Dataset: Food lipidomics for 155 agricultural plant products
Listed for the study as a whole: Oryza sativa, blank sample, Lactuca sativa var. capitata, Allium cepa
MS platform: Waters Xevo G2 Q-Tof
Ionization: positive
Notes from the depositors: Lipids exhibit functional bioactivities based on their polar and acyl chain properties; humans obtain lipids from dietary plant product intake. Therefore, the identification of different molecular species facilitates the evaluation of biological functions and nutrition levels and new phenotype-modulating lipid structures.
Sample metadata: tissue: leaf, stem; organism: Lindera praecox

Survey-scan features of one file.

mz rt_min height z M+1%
190.9597 5.39 6.7e2 - -
778.5404 5.39 5.6e2 - -
147.9315 5.42 8.3e2 - -
149.9345 5.42 6.4e2 - -
627.5294 5.42 5.5e2 - -
203.1793 5.42 5.3e2 - -
787.5789 5.42 3.4e2 - -
128.1088 5.42 3.3e2 - -
205.1954 5.45 1.6e3 - -
848.6612 5.45 1.2e3 1 61
873.5073 5.45 9.7e2 - -
601.5154 5.45 9.6e2 - -
664.6191 5.45 9.2e2 - -
816.6473 5.45 7.0e2 - -
597.4320 5.45 5.3e2 - -
756.6352 5.45 4.2e2 - -
789.6357 5.45 3.3e2 - -
576.5046 5.45 3.1e2 - -
756.5557 5.48 1.6e3 1 48
940.7396 5.48 1.6e3 - -
994.7723 5.48 1.1e3 - -
668.6223 5.48 1.1e3 - -
780.5496 5.48 9.6e2 - -
1019.7576 5.48 9.2e2 - -
191.1076 5.48 8.4e2 - -
391.2814 5.48 8.0e2 - -
829.6491 5.48 6.4e2 - -
924.7288 5.48 5.2e2 - -
573.4911 5.48 4.9e2 - -
155.1185 5.48 4.4e2 - -
765.6241 5.48 3.7e2 - -
279.1617 5.48 3.5e2 - -
114.0895 5.48 3.1e2 - -
688.4953 5.50 1.2e3 - -
1019.7952 5.50 1.1e3 - -
696.6491 5.50 4.8e2 - -
851.6914 5.50 4.7e2 - -
712.5111 5.50 4.4e2 - -
888.5956 5.50 3.3e2 - -
600.5076 5.50 3.2e2 - -
